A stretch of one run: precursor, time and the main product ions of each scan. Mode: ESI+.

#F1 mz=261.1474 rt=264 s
259.2639,46
259.1122,100
259.0781,81
258.2711,62
240.9822,43
238.1210,44
237.9030,48
236.9860,51
234.1847,49
219.1770,43
217.9940,42
202.8649,55
197.9728,53
185.0169,42
184.0331,70
183.9626,45
181.9581,45
180.9890,45
180.9431,49
179.9593,51
179.1436,55
178.9503,49
178.8986,42
163.9725,44
161.0472,49
127.1151,53
121.1023,42
115.0750,48

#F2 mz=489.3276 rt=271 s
486.2674,5
474.3128,5
473.3059,6
453.3228,7
442.1795,5
376.2446,6
375.2365,13
374.2292,77
362.2172,8
361.2208,10
360.2150,17
356.9261,7
347.2426,8
346.2331,27
332.2193,9
309.2031,5
303.1365,5
288.9229,9
287.8987,5
279.8642,5
258.8484,6
214.9108,6
206.8932,7
190.0837,6
165.1084,14
164.1047,100
145.0673,6
127.1107,5

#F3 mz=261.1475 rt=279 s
259.2820,100
259.0730,39
243.0015,33
224.8202,49
222.0267,34
220.9456,45
217.1574,45
217.0984,30
213.0794,40
211.1316,40
210.9581,36
202.1258,30
198.9438,44
193.2194,44
190.9905,32
185.0738,45
184.0268,68
183.0110,31
181.9651,30
181.0828,34
179.9665,45
166.9783,41
162.9733,45
157.9680,45
135.1251,33
132.9086,45
131.0041,46
128.0571,40

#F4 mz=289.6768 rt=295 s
287.2977,14
284.0634,10
281.1554,90
280.7404,16
276.1307,11
272.1486,41
258.1153,31
255.0885,15
240.0980,30
240.0382,10
232.9345,9
223.0651,11
222.0965,10
222.0770,11
215.0683,9
210.0455,12
196.0989,10
195.0802,10
185.0169,10
184.0597,9
181.9891,9
179.0477,9
168.0344,10
167.0503,10
161.0673,11
157.9979,11
154.0946,14
121.0635,100

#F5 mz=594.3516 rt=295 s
591.2829,7
575.2910,6
558.2625,6
550.3103,12
550.2683,6
548.3131,11
546.2977,7
528.3381,12
527.3251,68
526.3232,100
525.3275,7
503.1368,8
500.5864,8
471.2086,7
410.1541,8
403.1938,6
381.1787,6
344.1906,7
306.1063,6
287.0650,9
259.1717,6
249.1613,6
230.0819,6
225.0977,5
223.1297,5
173.0009,6
164.1051,7
140.0367,6

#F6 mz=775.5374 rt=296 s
767.9787,2
619.2645,2
548.3121,2
526.3212,4
525.8055,4
525.3079,4
524.8193,5
524.3179,15
523.8149,44
523.3141,100
433.2491,3
425.2510,4
341.1868,2
283.2033,2
248.1707,3

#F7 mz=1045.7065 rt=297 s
997.0048,2
907.1235,2
717.3431,2
694.2898,2
594.3500,3
574.8420,3
560.2949,2
545.2986,6
544.3019,14
543.2985,23
542.2973,100
541.3173,4
539.3279,3
538.3121,3
528.3290,3
527.3911,3
527.3286,13
526.3232,16
323.2133,4

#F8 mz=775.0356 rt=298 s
526.8264,2
526.3115,4
525.8193,5
525.3173,3
524.8163,6
524.3176,31
523.8158,57
523.3148,100
523.1533,2
432.7524,4
432.2453,3

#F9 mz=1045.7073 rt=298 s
933.1554,3
882.1448,2
651.2056,3
561.2947,2
560.2855,3
549.3091,3
549.0546,2
548.3077,4
547.7822,3
547.2885,3
545.2910,3
544.3008,13
543.3014,54
542.5241,2
542.2971,100
540.3220,2
540.2803,2
539.3298,4
531.2969,3
528.3281,3
527.3298,2
526.3239,18
523.3080,2
522.3160,2
500.5147,3
366.1858,2
304.1800,2
257.2462,4

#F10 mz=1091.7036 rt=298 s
1047.6127,16
1046.6211,44
1045.6238,21
595.3024,7
594.3099,14
594.2505,8
590.3021,11
589.2887,31
588.2915,87
586.2747,10
585.2877,11
565.0443,12
561.3016,13
560.2968,13
548.3163,9
544.2914,15
543.2933,20
543.2859,10
542.7814,8
542.2877,33
527.3303,25
526.3251,100
408.1551,7
407.1706,10
406.1622,46
397.1060,8
386.8962,7
360.1718,11

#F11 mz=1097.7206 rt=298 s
1051.6122,7
1046.6384,4
864.4824,4
850.6226,4
836.4834,4
797.7871,4
658.1210,5
595.3184,7
594.3102,26
594.2285,5
590.3007,4
589.2972,4
588.2902,4
550.7768,5
550.2725,4
549.2925,7
543.2831,5
542.2922,10
529.3333,8
528.3289,10
527.3242,30
526.3244,100
526.0662,4
523.3137,4
500.1452,5
417.1884,5
376.1320,4
361.1557,5

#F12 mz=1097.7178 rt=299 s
1048.6343,8
1046.6339,5
853.9814,5
804.2314,5
734.2006,5
608.2886,5
602.2219,4
596.2759,8
595.3059,13
595.2316,5
594.3069,21
594.2288,8
592.3065,4
590.2979,8
589.2913,11
588.2782,9
548.3038,6
546.2904,4
542.3226,8
542.2781,5
529.3196,6
528.3326,13
527.3254,35
526.3230,100
518.8649,4
441.9404,6
385.6759,5
361.1720,5

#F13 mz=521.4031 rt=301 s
487.3095,16
455.7742,16
440.2476,14
422.2290,34
417.1826,16
416.1878,20
396.2135,17
390.2295,16
378.1675,17
375.2274,19
374.2333,20
362.2339,13
361.2385,16
361.1653,13
360.1548,23
346.2394,22
328.6815,15
321.6764,15
313.1543,13
305.1776,16
296.1259,19
281.1581,14
240.1029,18
234.0372,17
165.1054,20
164.1051,100
149.0805,15
121.0640,47

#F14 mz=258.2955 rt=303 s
256.2979,100
256.2652,100
238.1582,82
221.2240,53
219.9676,51
219.1890,51
218.9769,51
217.9884,68
216.0533,58
213.0070,57
208.1922,71
207.1770,65
204.1337,61
197.9738,56
193.1228,58
188.9826,77
188.0180,65
182.9007,54
181.0535,51
179.9665,51
178.9445,59
176.0775,68
176.0036,52
153.1820,48
152.9579,65
150.9510,53
133.1015,54
94.0746,70

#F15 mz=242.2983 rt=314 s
237.9985,7
225.1279,10
214.0103,8
211.0594,8
203.9779,7
201.9336,11
199.0119,9
195.1360,8
194.9776,7
192.9596,9
187.1445,7
180.9819,15
177.9762,11
167.9495,7
165.1446,8
163.9769,14
162.9719,100
156.9517,12
150.0647,8
145.9942,10
141.0893,10
139.0072,7
134.9736,8
132.0245,9
129.9789,8
65.0739,8

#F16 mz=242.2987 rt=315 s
234.1637,10
223.1493,13
219.0859,10
212.0959,9
211.0074,13
181.9853,11
181.1044,15
180.9825,30
166.9682,14
162.9712,100
158.9202,14
149.9574,9
143.9929,12
135.0512,13
134.9934,12
132.9500,10
97.0102,11

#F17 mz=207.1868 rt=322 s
199.9786,22
196.8387,22
193.0539,22
189.1628,100
163.1524,83
161.1309,24
157.0865,26
149.1309,42
148.1180,23
148.0746,24
147.1158,78
137.0898,23
135.1149,24
134.1024,24
131.0810,25
125.9825,21
125.0950,29
123.1150,36
123.0973,24
120.9975,32
119.0861,24
117.0684,24
115.0112,27
111.0690,22
107.0809,64
104.0578,24
97.0613,21
95.0842,25

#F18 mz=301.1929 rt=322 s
290.1697,82
287.1501,82
284.2838,60
282.8995,52
281.1414,60
263.0995,52
262.0609,58
258.2782,100
221.0910,62
213.1031,59
193.0456,49
172.1203,55
163.9755,49
162.9754,53
129.0526,64
121.0698,63
54.0857,74

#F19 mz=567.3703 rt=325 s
565.7367,19
565.3323,30
537.2868,18
536.3121,29
535.3063,56
464.2621,18
342.1451,40
330.1414,22
329.1412,46
311.1332,44
301.1756,18
297.1126,37
279.1019,100
278.1125,17
277.0888,17
268.0780,18
239.0990,19
231.0808,19
226.0307,18
211.0566,17
205.0354,22
203.0750,20
165.0348,28
155.0178,19
151.0152,18
149.0060,19
134.9888,17
112.9902,19

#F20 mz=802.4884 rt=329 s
757.1100,30
750.9670,29
727.2571,32
722.0387,33
720.0773,34
710.3474,34
702.5394,39
679.5299,29
597.2375,30
595.3566,32
564.5496,32
552.3618,38
551.3635,100
551.2879,28
545.0298,27
526.3146,35
470.1174,36
465.0348,35
440.1611,28
369.1485,33
331.1669,32
317.1494,32
313.1531,45
301.1786,31
283.2176,29
274.1359,29
226.9534,32
158.9605,36

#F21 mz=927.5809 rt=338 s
923.0142,57
920.5783,75
901.5230,80
876.8169,71
838.4320,73
832.9718,71
830.4092,48
828.6635,93
822.1677,100
816.1807,89
812.6592,82
812.2791,86
810.8843,98
802.2700,66
670.6398,77
591.3320,77
552.7556,70
533.2588,75
527.3079,61
491.8618,82
422.2290,73
403.1223,64
375.1299,64
244.9509,68
243.0265,84

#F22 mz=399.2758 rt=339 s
397.2175,6
397.1699,7
357.1515,7
337.1473,9
322.2625,6
320.2042,8
313.1737,6
300.1622,17
299.1588,71
297.0956,8
296.9515,7
294.8973,7
283.9140,8
283.2604,7
275.0768,6
253.9975,7
243.1013,7
227.1718,7
225.0900,10
205.0778,7
199.0710,100
145.1175,6
143.0843,8
143.0106,25
102.0975,8
101.0945,9
98.9823,7
94.9084,6

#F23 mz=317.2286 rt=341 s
315.2233,100
315.1875,15
315.1456,14
306.1165,15
279.9171,16
273.9158,13
273.8796,15
266.9120,14
266.1419,16
258.9953,19
258.9281,19
254.9244,17
251.7186,15
241.1679,15
240.9870,50
240.9547,12
237.9243,13
220.0232,14
215.1352,13
214.9153,17
205.0163,17
203.8553,18
202.0095,14
163.9749,14
162.9707,48
120.9839,21
95.0829,17

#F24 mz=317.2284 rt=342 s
315.2245,100
315.1566,10
315.1105,20
314.3020,14
301.2198,17
297.1541,13
285.1597,14
282.1175,12
277.0909,11
276.1607,13
273.9162,11
264.1750,17
259.9960,13
250.9176,12
241.9879,13
240.9839,33
237.9185,13
214.9079,12
208.1691,14
201.1254,14
198.1305,14
162.9727,33
137.0662,11
136.0313,14

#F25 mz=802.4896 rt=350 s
800.0342,33
767.9565,34
749.3511,39
748.3108,42
745.4008,32
741.8621,34
727.4048,42
700.4055,41
699.4105,46
685.3770,37
681.3259,51
672.0823,31
664.3338,31
602.8715,31
539.8318,30
530.6549,34
524.2404,57
450.2517,32
406.4050,31
392.1954,32
376.1853,100
366.1325,31
306.1653,30
288.1514,38
258.9377,40
226.9530,77
137.9716,30
136.9775,30

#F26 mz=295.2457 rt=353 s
293.2411,18
278.2172,26
277.2146,100
259.2047,11
257.2539,8
249.2203,9
241.1911,12
241.1218,7
221.1486,13
217.1544,9
199.1529,11
181.1817,7
180.1471,7
179.1433,25
173.1282,13
171.1141,15
163.1462,7
161.1338,9
160.1337,9
151.1087,19
149.1314,6
147.1163,11
136.1217,10
135.1160,10
133.0963,10
117.0670,7
105.0630,11
103.0387,7

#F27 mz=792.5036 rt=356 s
730.8824,100
730.3982,89
720.8070,71
718.0950,66
712.4315,79
694.2637,67
690.4197,77
658.1213,77
638.6357,84
637.6402,77
606.7532,84
598.2089,72
577.7422,69
571.7921,74
480.2071,84
454.2720,72
449.1325,69
424.9071,71
393.1302,74
390.2025,74
369.1856,79
367.7911,93
356.2829,79
316.8615,66
252.9422,74
226.9438,71
223.0033,64
206.9130,69

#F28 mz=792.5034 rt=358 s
790.6866,32
789.4614,31
775.9918,28
751.1068,24
736.6891,30
732.6916,28
714.9732,24
711.2475,22
701.4775,23
695.3678,23
689.4303,100
688.4341,23
676.3410,26
656.1215,22
634.7287,22
625.7749,31
591.2924,24
583.0262,22
559.0240,23
503.8557,22
420.8921,26
403.1217,23
390.1683,22
353.2054,28
287.1695,27
286.3437,29
226.9553,23
152.0998,26

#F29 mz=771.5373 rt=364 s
768.5529,100
728.6514,68
723.3423,54
717.8074,52
704.4783,64
695.6019,52
679.7565,48
672.9396,53
665.3354,48
664.7759,48
655.3622,49
639.2900,52
631.8039,49
614.7857,59
580.8226,48
571.1120,57
552.3010,52
501.1209,48
498.8933,78
424.9073,75
420.8717,48
372.8392,51
344.2188,53
331.1950,49
262.1440,63
241.0723,53
226.9451,82
107.9695,65

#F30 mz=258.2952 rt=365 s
256.2986,100
256.2606,17
240.0659,9
231.1155,9
224.1938,8
219.2122,8
218.9722,10
217.0136,8
216.9315,9
206.9159,10
203.0945,8
201.1675,12
197.9735,12
190.1622,11
188.9576,11
184.8815,7
182.1529,8
179.9598,8
178.9438,8
173.9052,8
172.0388,11
143.9498,8
143.1057,10
123.0837,7
105.0711,9
103.0772,8
98.0322,10
97.1042,9

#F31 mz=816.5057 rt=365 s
788.4440,70
780.8896,72
760.2767,65
752.9134,67
752.1654,68
697.0408,86
695.3298,75
684.2368,75
644.2766,93
616.7661,68
561.2803,63
560.8749,67
551.7165,74
509.0918,72
497.8470,65
489.5333,68
461.1617,65
454.9171,61
441.2839,68
420.1738,70
341.0284,72
334.8998,100
315.1633,68
284.1118,72
233.1897,79
227.9524,74
221.0786,67
167.1995,74

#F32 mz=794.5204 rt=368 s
792.4477,16
767.4850,16
756.8124,17
751.8108,16
690.7863,18
611.9121,15
583.0312,16
547.3243,30
532.2888,17
445.3656,18
444.2869,27
388.1974,35
332.2008,15
331.1992,54
283.2169,18
262.1470,36
226.9467,15
222.9083,17
220.1688,20
213.1578,19
198.1133,25
192.1722,20
180.1051,25
177.0214,16
174.1258,19
150.0889,16
135.0992,16
134.0940,100

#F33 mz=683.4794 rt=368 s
681.3453,61
681.0856,69
651.1046,70
617.2013,74
571.0645,64
503.8111,66
500.8492,59
499.8920,59
382.8242,66
342.9387,100
339.1932,89
303.1883,80
220.9277,64

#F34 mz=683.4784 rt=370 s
679.4944,74
678.4862,85
673.7044,58
662.4476,62
641.8820,66
616.2576,64
607.8721,60
604.0653,64
601.1485,62
598.3215,100
596.7161,58
593.2352,57
575.0718,82
566.4417,63
448.8378,55
442.6734,55
439.0002,58
416.7094,66
392.9846,67
392.9491,55
375.2144,59
336.1505,58
300.9262,62
243.9270,58
229.1049,57
214.1237,67
175.9586,71
133.9800,62

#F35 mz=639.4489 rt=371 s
637.2077,57
567.3182,89
514.8068,74
498.0783,89
488.0595,67
483.1517,74
437.2213,69
380.9814,100
379.9868,74
375.1951,80
341.8266,78
341.1756,69
282.0994,78
178.0484,93
154.9730,89
140.0391,65

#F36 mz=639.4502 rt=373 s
637.1761,68
612.6268,39
594.4335,43
593.7980,40
562.6541,47
559.1094,42
554.3102,42
553.3078,43
539.1578,48
522.8084,42
504.8352,39
391.1956,46
380.9864,50
378.9829,100
333.8375,43
199.0920,56
158.9678,61
155.0673,41

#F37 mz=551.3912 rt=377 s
474.1031,43
472.8125,52
472.6654,48
466.2520,36
465.2414,100
461.8968,37
460.7982,43
425.1941,29
423.2225,49
417.7130,36
417.2006,51
416.7170,39
406.1562,41
376.1745,33
345.1571,46
343.2628,41
326.8589,35
320.9202,37
260.1176,33
258.1089,37
243.1067,36
217.0692,50
215.0914,37
156.0724,36
134.0919,50
129.9831,40
127.0322,38

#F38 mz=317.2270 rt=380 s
315.2250,100
315.1561,26
315.1039,15
295.1844,14
289.9622,16
287.1996,13
284.0582,18
258.9987,16
247.0421,20
245.9578,14
241.1651,13
241.0173,15
240.9874,29
239.9056,15
238.9356,14
237.1086,13
225.0768,13
218.9354,16
214.9544,16
191.1417,16
182.1879,22
180.9837,25
180.9596,15
162.9723,31
158.1156,15
156.1421,16
155.1142,19
140.1074,16

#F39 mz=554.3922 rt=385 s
552.3571,52
551.3502,100
471.0360,31
445.1348,30
425.2207,39
424.2523,36
419.1750,30
389.2768,33
352.9064,30
350.8940,53
293.2386,30
270.8711,31
238.1210,41
226.9510,31
177.0744,43

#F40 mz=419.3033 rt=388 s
417.1356,68
416.2346,80
388.2058,73
375.8782,64
374.0976,69
373.1627,66
369.1787,64
362.9414,71
356.9376,75
354.9962,100
350.8841,98
340.9738,63
331.8406,80
328.9176,64
319.9910,76
314.9059,73
307.1663,83
305.2404,73
305.1499,73
301.1130,66
295.0720,71
256.9532,64
199.0310,64
191.0292,68
133.0786,83

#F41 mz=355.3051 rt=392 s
353.2650,100
324.3167,36
313.2832,30
313.1774,33
308.9055,33
306.0647,30
300.3636,33
292.2307,39
289.9250,32
288.9252,51
279.0456,34
278.9592,36
277.1454,29
271.1464,30
259.9543,43
258.8932,35
241.8394,48
230.9644,39
230.1212,29
226.9532,31
226.9170,50
220.9321,67
208.9048,36
201.8882,36
162.9700,31
157.0812,34
144.0001,32
72.9203,31

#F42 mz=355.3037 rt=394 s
353.2640,100
353.2205,12
353.1943,11
352.2859,11
329.9467,11
326.8881,11
313.3014,9
302.2776,15
299.2574,16
296.9344,15
295.0819,12
293.9036,12
288.9279,12
277.1395,8
252.9108,11
242.8463,11
230.1514,14
222.9083,14
220.9342,18
187.0565,19
171.0717,15
158.0255,13
143.8759,15
135.1135,14
113.0556,15

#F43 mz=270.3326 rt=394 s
268.3025,84
268.2732,100
268.1428,88
231.1065,75
230.9401,73
224.1045,79
211.2009,88
195.0969,73
187.1427,64
167.9544,70

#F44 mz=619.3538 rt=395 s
617.3843,51
616.9649,53
583.3312,79
521.8534,59
479.1227,63
414.1946,55
399.8085,54
398.1905,51
341.1245,58
336.2457,51
332.2141,61
326.9101,67
318.2489,53
297.2127,49
286.0874,52
263.1332,51
255.9333,81
248.0903,100
243.9365,49
221.0997,61
218.0766,49
206.1097,48
206.0754,52
166.0833,71
164.0703,49
153.0527,65
138.0865,55
114.0504,57

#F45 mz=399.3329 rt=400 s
397.2896,100
397.2224,38
397.1839,31
371.3461,36
368.4217,32
368.3376,34
368.3033,32
354.1939,39
336.9173,32
331.9128,31
329.1736,34
317.1773,31
303.8994,36
292.8435,34
291.6833,48
287.9055,34
286.3104,48
284.0920,30
279.0524,48
277.9696,31
276.8425,35
266.0709,43
264.1233,31
262.9212,41
261.1044,30
172.0938,38
129.9833,35
111.0458,51

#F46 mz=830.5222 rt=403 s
783.8403,54
764.9045,59
764.7174,54
760.8257,53
755.7670,51
747.7724,52
744.8255,52
728.7321,70
727.4291,100
705.2993,56
693.3640,73
690.8490,53
669.3816,70
666.3883,58
634.9495,54
626.8809,53
614.7463,54
577.8525,51
575.1478,63
531.8985,56
474.8361,59
430.9224,62
404.2100,85
343.2225,52
334.1354,51
288.1383,62
235.1207,65
226.9519,57

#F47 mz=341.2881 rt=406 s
327.2012,77
323.1885,68
305.9114,98
300.9157,75
299.9153,79
282.9021,100
279.0854,74
275.2088,72
271.1659,98
264.2337,91
263.1259,82
246.1451,68
242.2481,91
239.2033,93
235.9637,75
224.1134,77
214.9282,68
210.1118,77
207.1030,67
207.0334,86
194.9357,74
193.9005,70
183.0647,82
182.9086,68
176.0298,67
162.9688,95
149.0204,82
100.9984,70

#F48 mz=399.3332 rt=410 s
320.2152,96
296.2834,90
283.2607,81
280.0574,73
274.0711,73
262.9198,73
259.9576,88
252.0855,85
226.1921,75
209.0488,100
183.0783,77
115.0537,98

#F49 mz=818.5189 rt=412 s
816.5344,68
816.4356,64
815.5141,65
814.8914,59
802.5020,61
776.2490,62
775.5449,57
737.7772,84
716.4514,96
711.4033,58
695.3569,100
680.3654,54
657.3779,55
538.2531,57
520.7360,55
469.3323,61
460.7996,52
435.8831,54
424.8345,58
396.8852,75
391.2000,62
390.1951,78
381.0203,70
272.2656,61
265.1080,55
226.9474,86
158.9604,54
114.9109,54

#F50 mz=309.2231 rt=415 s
307.2241,100
307.1869,33
286.1856,29
281.1975,25
269.9873,25
268.1004,30
265.1819,27
258.8899,34
253.1102,26
240.8994,31
239.9242,25
233.1138,34
230.9522,28
223.1372,34
197.8672,23
195.9513,45
192.9373,26
187.2135,44
179.0770,31
175.0357,26
174.9304,28
174.0103,26
152.9405,26
145.0145,25
137.1151,28
135.0927,38
111.0457,39
108.9479,34

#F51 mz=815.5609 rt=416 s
796.4883,24
762.4297,37
761.4399,33
759.0536,22
746.0103,24
729.2964,28
722.9626,22
716.4512,24
715.4215,50
700.4556,22
698.3186,27
695.3375,29
694.3384,100
690.7707,22
658.6989,22
657.3854,28
562.6205,24
557.7356,23
538.2935,24
495.5584,22
478.8477,27
462.2567,24
424.8787,33
408.2112,23
406.1927,22
362.8044,26
207.0305,22
134.0929,22

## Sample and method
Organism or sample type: Cyanobacteria
Instrument: maXis
Preparation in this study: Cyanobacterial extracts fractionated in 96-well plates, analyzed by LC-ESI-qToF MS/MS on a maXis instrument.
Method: LC-ESI-qToF MS/MS, maXis
Dataset: Cyanobacteria
MassIVE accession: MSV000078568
